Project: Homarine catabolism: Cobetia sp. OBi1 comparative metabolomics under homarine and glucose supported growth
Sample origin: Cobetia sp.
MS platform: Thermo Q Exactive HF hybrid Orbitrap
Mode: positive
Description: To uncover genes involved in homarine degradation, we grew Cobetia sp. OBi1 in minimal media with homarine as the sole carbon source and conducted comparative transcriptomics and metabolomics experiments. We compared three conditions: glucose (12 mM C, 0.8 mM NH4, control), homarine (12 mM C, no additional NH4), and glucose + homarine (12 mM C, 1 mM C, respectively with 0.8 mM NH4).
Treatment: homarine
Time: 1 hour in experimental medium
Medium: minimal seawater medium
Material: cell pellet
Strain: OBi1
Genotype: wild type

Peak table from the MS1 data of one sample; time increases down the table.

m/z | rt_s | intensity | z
234.134 | 208 | 9.9e3 | -
377.005 | 208 | 9.7e3 | -
479.119 | 208 | 8.0e3 | -
179.064 | 208 | 7.9e3 | -
123.041 | 209 | 1.1e4 | -
94.046 | 209 | 1.0e4 | -
337.048 | 210 | 1.2e4 | -
219.899 | 210 | 8.5e3 | -
368.099 | 211 | 1.8e4 | -
104.037 | 211 | 1.7e4 | -
423.183 | 211 | 1.2e4 | -
172.081 | 211 | 9.9e3 | -
114.055 | 211 | 9.7e3 | -
384.146 | 211 | 9.3e3 | -
215.139 | 211 | 9.1e3 | -
129.066 | 211 | 8.3e3 | -
354.940 | 212 | 1.2e4 | -
319.055 | 212 | 7.9e3 | -
174.107 | 213 | 2.5e4 | -
189.020 | 213 | 1.4e4 | -
186.186 | 213 | 1.1e4 | -
152.107 | 213 | 1.0e4 | -
173.100 | 214 | 5.9e4 | -
234.186 | 214 | 9.8e3 | -
316.321 | 214 | 9.3e3 | -
155.090 | 214 | 8.9e3 | -
154.080 | 215 | 6.8e4 | -
137.065 | 215 | 1.1e4 | -
67.042 | 215 | 9.7e3 | -
231.986 | 215 | 9.2e3 | -
139.087 | 215 | 9.0e3 | -
211.108 | 215 | 8.6e3 | -
134.060 | 216 | 2.7e4 | -
334.161 | 216 | 1.4e4 | -
126.103 | 216 | 9.9e3 | -
141.066 | 216 | 9.9e3 | -
244.191 | 216 | 8.3e3 | -
408.369 | 216 | 8.2e3 | -
290.197 | 216 | 7.9e3 | -
468.390 | 216 | 7.9e3 | -
463.162 | 217 | 1.0e4 | -
459.148 | 217 | 8.0e3 | -
570.458 | 217 | 8.0e3 | -
182.118 | 218 | 8.2e3 | -
663.454 | 219 | 9.5e3 | -
456.027 | 219 | 8.8e3 | -
160.061 | 220 | 4.9e4 | -
291.273 | 220 | 1.1e4 | -
237.947 | 220 | 1.1e4 | -
359.054 | 220 | 1.0e4 | -
364.234 | 220 | 9.2e3 | -
215.082 | 221 | 1.0e4 | -
95.050 | 221 | 8.7e3 | -
221.898 | 221 | 8.3e3 | -
445.165 | 221 | 7.8e3 | -
456.884 | 222 | 9.7e3 | -
121.076 | 223 | 1.0e4 | -
245.096 | 223 | 8.4e3 | -
277.112 | 224 | 1.6e4 | -
298.090 | 224 | 1.3e4 | -
312.910 | 224 | 8.1e3 | -
346.223 | 225 | 1.1e4 | -
256.264 | 225 | 8.7e3 | -
371.327 | 225 | 8.6e3 | -
318.192 | 225 | 8.3e3 | -
188.128 | 225 | 7.8e3 | -
186.076 | 226 | 1.3e4 | -
257.114 | 226 | 9.3e3 | -
429.016 | 226 | 9.0e3 | -
156.999 | 227 | 9.6e3 | -
721.507 | 227 | 9.5e3 | -
129.066 | 227 | 8.3e3 | -
140.071 | 228 | 1.6e4 | -
258.280 | 229 | 1.7e4 | -
547.916 | 229 | 8.4e3 | -
239.945 | 229 | 8.1e3 | -
316.285 | 230 | 9.7e3 | -
384.359 | 230 | 9.1e3 | -
129.077 | 230 | 8.4e3 | -
164.101 | 232 | 3.0e4 | -
285.181 | 232 | 1.5e4 | -
244.264 | 233 | 2.4e4 | -
359.205 | 233 | 8.6e3 | -
180.121 | 233 | 8.6e3 | -
315.301 | 236 | 2.9e4 | -
324.846 | 236 | 7.9e3 | -
258.170 | 237 | 1.2e4 | -
123.041 | 238 | 8.4e3 | -
90.111 | 239 | 9.6e3 | -
456.027 | 239 | 9.1e3 | -
526.432 | 239 | 8.7e3 | -
117.139 | 239 | 8.1e3 | -
150.078 | 240 | 1.4e4 | -
251.223 | 240 | 1.1e4 | -
181.015 | 240 | 8.9e3 | -
132.965 | 240 | 8.0e3 | -
88.022 | 241 | 2.8e4 | -
193.095 | 241 | 1.0e4 | -
211.108 | 241 | 8.4e3 | -
244.191 | 242 | 1.0e4 | -
377.005 | 242 | 8.8e3 | -
127.123 | 242 | 8.5e3 | -
136.022 | 242 | 7.9e3 | -
445.165 | 242 | 7.8e3 | -
202.217 | 243 | 1.6e4 | -
357.099 | 243 | 1.6e4 | -
140.986 | 243 | 7.8e3 | -
242.100 | 244 | 2.4e4 | -
231.134 | 245 | 1.8e4 | -
121.101 | 245 | 9.2e3 | -
226.083 | 246 | 9.9e3 | -
293.018 | 246 | 8.8e3 | -
405.136 | 247 | 1.6e4 | -
235.013 | 247 | 1.0e4 | -
199.144 | 248 | 8.5e3 | -
243.055 | 250 | 1.1e4 | -
442.869 | 250 | 1.0e4 | -
312.910 | 250 | 8.6e3 | -
172.884 | 251 | 3.3e4 | -
213.910 | 251 | 2.8e4 | -
312.041 | 251 | 2.5e4 | -
195.960 | 251 | 2.4e4 | -
188.858 | 251 | 1.0e4 | -
244.191 | 252 | 1.1e4 | -
226.211 | 252 | 9.3e3 | -
211.108 | 253 | 8.3e3 | -
306.030 | 253 | 8.0e3 | -
219.036 | 254 | 4.8e4 | -
306.191 | 254 | 9.1e3 | -
520.356 | 255 | 2.6e4 | 1
134.027 | 256 | 1.0e4 | -
572.026 | 256 | 8.1e3 | -
447.348 | 259 | 9.7e3 | -
452.395 | 259 | 9.2e3 | -
181.170 | 259 | 8.2e3 | -
251.985 | 260 | 8.5e3 | -
338.342 | 261 | 7.8e4 | -
198.098 | 261 | 9.9e3 | -
770.760 | 261 | 7.9e3 | -
457.806 | 262 | 6.0e4 | -
480.882 | 262 | 1.4e4 | -
473.780 | 262 | 8.2e3 | -
795.756 | 263 | 8.9e4 | -
88.087 | 263 | 3.5e4 | -
703.843 | 263 | 2.0e4 | -
632.914 | 263 | 1.1e4 | -
453.848 | 263 | 1.1e4 | -
153.102 | 263 | 1.0e4 | -
597.790 | 264 | 6.8e4 | -
96.056 | 264 | 6.6e4 | -
179.999 | 264 | 5.4e4 | -
650.817 | 264 | 4.0e4 | -
519.000 | 264 | 3.6e4 | -
887.668 | 264 | 3.1e4 | -
212.075 | 264 | 2.7e4 | -
747.684 | 264 | 2.0e4 | -
126.128 | 264 | 1.1e4 | -
121.051 | 264 | 1.1e4 | -
136.051 | 264 | 1.0e4 | -
226.054 | 264 | 9.1e3 | -
129.066 | 264 | 8.4e3 | -
108.045 | 264 | 8.4e3 | -
245.026 | 265 | 6.9e4 | -
120.056 | 265 | 3.2e4 | -
84.056 | 265 | 3.0e4 | -
106.066 | 265 | 2.3e4 | -
144.081 | 265 | 1.9e4 | -
97.051 | 265 | 1.4e4 | -
134.097 | 265 | 1.4e4 | -
256.264 | 265 | 1.2e4 | -
120.102 | 265 | 1.2e4 | -
70.041 | 265 | 1.1e4 | -
126.078 | 265 | 1.0e4 | -
105.070 | 265 | 1.0e4 | -
702.921 | 265 | 9.8e3 | -
208.955 | 265 | 9.0e3 | -
122.060 | 265 | 8.8e3 | -
400.245 | 265 | 8.5e3 | -
150.128 | 265 | 8.1e3 | -
114.128 | 265 | 7.8e3 | -
558.904 | 266 | 1.8e4 | -
318.191 | 266 | 8.5e3 | -
158.097 | 266 | 8.2e3 | -
101.060 | 266 | 7.8e3 | -
377.146 | 267 | 3.9e4 | 1
233.112 | 267 | 9.9e3 | -
468.390 | 267 | 9.8e3 | -
72.064 | 267 | 7.8e3 | -
360.938 | 268 | 1.9e4 | -
848.781 | 268 | 1.6e4 | -
800.710 | 268 | 1.1e4 | -
234.186 | 268 | 9.5e3 | -
224.100 | 268 | 9.1e3 | -
95.050 | 268 | 8.3e3 | -
421.336 | 268 | 8.3e3 | -
382.150 | 269 | 1.4e4 | -
226.180 | 269 | 1.0e4 | -
245.096 | 269 | 1.0e4 | -
164.136 | 269 | 8.8e3 | -
93.045 | 270 | 2.3e4 | -
152.107 | 270 | 8.2e3 | -
182.165 | 271 | 7.5e4 | 1
190.050 | 271 | 3.7e4 | -
232.031 | 271 | 2.5e4 | -
339.346 | 271 | 2.2e4 | -
260.062 | 271 | 1.3e4 | -
127.123 | 271 | 9.9e3 | -
180.096 | 271 | 9.5e3 | -
150.027 | 272 | 1.4e4 | -
362.218 | 272 | 8.8e3 | -
448.364 | 273 | 1.1e4 | -
304.285 | 273 | 8.5e3 | -
170.060 | 274 | 3.8e4 | -
158.081 | 274 | 3.6e4 | -
681.484 | 274 | 1.5e4 | -
332.186 | 274 | 1.3e4 | -
350.327 | 274 | 9.4e3 | -
364.342 | 274 | 8.6e3 | -
302.196 | 274 | 8.4e3 | -
243.207 | 275 | 1.3e4 | -
166.080 | 275 | 9.4e3 | -
121.101 | 275 | 9.4e3 | -
211.108 | 275 | 9.3e3 | -
150.092 | 275 | 8.2e3 | -
272.295 | 275 | 7.8e3 | -
192.069 | 276 | 2.5e4 | -
275.095 | 276 | 2.1e4 | -
576.138 | 276 | 1.2e4 | -
526.432 | 276 | 1.2e4 | -
180.102 | 276 | 1.1e4 | -
408.369 | 276 | 1.0e4 | -
136.022 | 276 | 9.0e3 | -
144.066 | 277 | 1.5e4 | -
312.230 | 277 | 1.3e4 | -
384.358 | 277 | 8.1e3 | -
269.101 | 278 | 8.7e4 | -
372.078 | 278 | 1.3e4 | -
185.184 | 278 | 9.8e3 | -
182.118 | 278 | 8.4e3 | -
102.067 | 279 | 2.1e4 | -
207.124 | 279 | 1.9e4 | -
124.112 | 279 | 1.1e4 | -
564.146 | 279 | 1.0e4 | -
316.285 | 279 | 9.9e3 | -
127.076 | 279 | 8.7e3 | -
272.093 | 280 | 6.0e4 | -
126.103 | 280 | 1.0e4 | -
85.068 | 280 | 8.6e3 | -
247.129 | 280 | 8.0e3 | -
142.117 | 282 | 1.1e4 | -
293.018 | 282 | 9.7e3 | -
563.143 | 283 | 5.5e4 | -
322.027 | 283 | 1.6e4 | -
180.096 | 283 | 9.2e3 | -
399.029 | 284 | 7.8e4 | -
181.102 | 284 | 6.7e4 | -
309.032 | 284 | 4.0e4 | -
531.071 | 284 | 2.1e4 | -
475.298 | 284 | 1.8e4 | -
142.050 | 284 | 1.5e4 | -
191.111 | 284 | 9.5e3 | -
239.149 | 284 | 9.3e3 | -
213.910 | 285 | 3.1e4 | -
290.086 | 285 | 2.1e4 | -
663.454 | 285 | 1.0e4 | -
119.084 | 285 | 9.8e3 | -
364.233 | 285 | 9.7e3 | -
136.022 | 285 | 9.2e3 | -
207.018 | 285 | 8.8e3 | -
518.085 | 286 | 4.2e4 | -
275.278 | 286 | 2.7e4 | -
396.395 | 286 | 1.9e4 | -
131.163 | 286 | 1.9e4 | -
195.960 | 286 | 1.6e4 | -
568.128 | 286 | 1.4e4 | -
67.030 | 286 | 1.3e4 | -
174.185 | 286 | 1.2e4 | -
291.272 | 286 | 1.1e4 | -
168.123 | 286 | 1.1e4 | -
263.126 | 286 | 1.0e4 | -
82.865 | 286 | 8.8e3 | -
130.123 | 286 | 7.9e3 | -
172.884 | 287 | 4.8e4 | -
653.140 | 287 | 2.8e4 | -
369.135 | 287 | 2.8e4 | -
134.090 | 287 | 2.5e4 | -
94.041 | 287 | 2.3e4 | -
188.858 | 287 | 1.9e4 | -
388.212 | 287 | 1.6e4 | -
285.201 | 287 | 1.6e4 | -
459.132 | 287 | 1.5e4 | -
139.097 | 287 | 1.5e4 | -
171.138 | 287 | 1.4e4 | -
493.328 | 287 | 1.3e4 | -
135.067 | 287 | 1.3e4 | -
336.327 | 287 | 1.2e4 | -
151.087 | 287 | 1.2e4 | -
154.123 | 287 | 1.1e4 | -
123.040 | 287 | 8.4e3 | -
346.223 | 287 | 8.2e3 | -
135.097 | 288 | 7.1e4 | -
84.058 | 288 | 7.0e4 | -
444.096 | 288 | 6.2e4 | -
177.089 | 288 | 6.1e4 | -
109.051 | 288 | 4.3e4 | -
246.243 | 288 | 3.5e4 | -
374.194 | 288 | 3.2e4 | -
133.134 | 288 | 2.8e4 | -
479.192 | 288 | 2.7e4 | -
128.131 | 288 | 2.5e4 | -
140.011 | 288 | 1.6e4 | -
254.937 | 288 | 1.5e4 | -
134.097 | 288 | 1.5e4 | -
355.173 | 288 | 1.5e4 | -
439.102 | 288 | 1.4e4 | -
444.867 | 288 | 1.2e4 | -
450.056 | 288 | 1.1e4 | -
243.055 | 288 | 1.0e4 | -
171.186 | 288 | 9.8e3 | -
150.092 | 288 | 9.1e3 | -
272.295 | 288 | 8.8e3 | -
334.223 | 288 | 8.1e3 | -
241.155 | 289 | 3.6e4 | -
428.276 | 289 | 1.3e4 | -
421.336 | 289 | 1.2e4 | -
323.270 | 289 | 8.4e3 | -
182.191 | 289 | 8.2e3 | -
135.652 | 290 | 3.8e4 | -
136.474 | 290 | 3.4e4 | -
347.150 | 290 | 3.1e4 | -
288.290 | 290 | 3.0e4 | -
473.397 | 290 | 2.4e4 | -
272.259 | 290 | 1.4e4 | -
105.954 | 290 | 1.4e4 | -
195.088 | 290 | 1.1e4 | -
278.212 | 290 | 9.3e3 | -
474.894 | 290 | 8.5e3 | -
240.233 | 290 | 8.5e3 | -
186.185 | 291 | 1.9e4 | -
135.054 | 291 | 1.8e4 | -
110.072 | 292 | 8.1e4 | -
122.072 | 292 | 6.4e4 | -
125.083 | 292 | 5.1e4 | -
140.082 | 292 | 5.0e4 | -
221.122 | 292 | 3.6e4 | -
126.067 | 292 | 2.9e4 | -
166.098 | 292 | 2.1e4 | -
226.160 | 292 | 2.1e4 | -
488.991 | 292 | 1.7e4 | -
126.103 | 292 | 1.7e4 | -
114.066 | 292 | 1.7e4 | -
247.129 | 292 | 1.6e4 | -
202.108 | 292 | 1.6e4 | -
165.114 | 292 | 1.5e4 | -
136.179 | 292 | 1.4e4 | -
107.071 | 292 | 1.3e4 | -
234.918 | 292 | 1.2e4 | -
239.149 | 292 | 1.2e4 | -
117.066 | 292 | 1.2e4 | -
383.972 | 292 | 1.1e4 | -
234.186 | 292 | 9.4e3 | -
162.076 | 293 | 4.0e4 | -
139.098 | 293 | 3.6e4 | -
239.011 | 293 | 3.1e4 | -
474.143 | 293 | 1.5e4 | -
145.979 | 293 | 1.5e4 | -
113.079 | 293 | 1.2e4 | -
210.059 | 293 | 9.9e3 | -
128.071 | 294 | 5.8e4 | -
182.109 | 294 | 1.1e4 | -
213.094 | 294 | 9.0e3 | -
115.076 | 294 | 8.8e3 | -
242.100 | 295 | 3.0e4 | -
181.014 | 295 | 1.0e4 | -
241.009 | 295 | 1.5e4 | -
101.116 | 295 | 9.3e3 | -
158.044 | 297 | 1.8e4 | -
394.353 | 297 | 1.4e4 | -
82.066 | 297 | 1.2e4 | -
482.406 | 297 | 1.2e4 | -
139.098 | 298 | 3.7e4 | -
136.103 | 298 | 1.8e4 | -
218.212 | 298 | 1.3e4 | -
218.154 | 298 | 1.1e4 | -
469.939 | 298 | 9.8e3 | -
257.114 | 299 | 3.8e4 | -
262.238 | 299 | 1.4e4 | -
78.956 | 299 | 1.1e4 | -
473.111 | 299 | 1.9e4 | -
364.234 | 299 | 9.6e3 | -
151.092 | 300 | 1.2e4 | -
135.048 | 300 | 8.5e3 | -
421.336 | 300 | 8.5e3 | -
161.096 | 301 | 1.7e4 | -
430.037 | 301 | 1.4e4 | -
493.327 | 301 | 1.2e4 | -
107.046 | 301 | 1.1e4 | -
226.180 | 301 | 1.0e4 | -
428.276 | 301 | 9.3e3 | -
200.238 | 301 | 9.1e3 | -
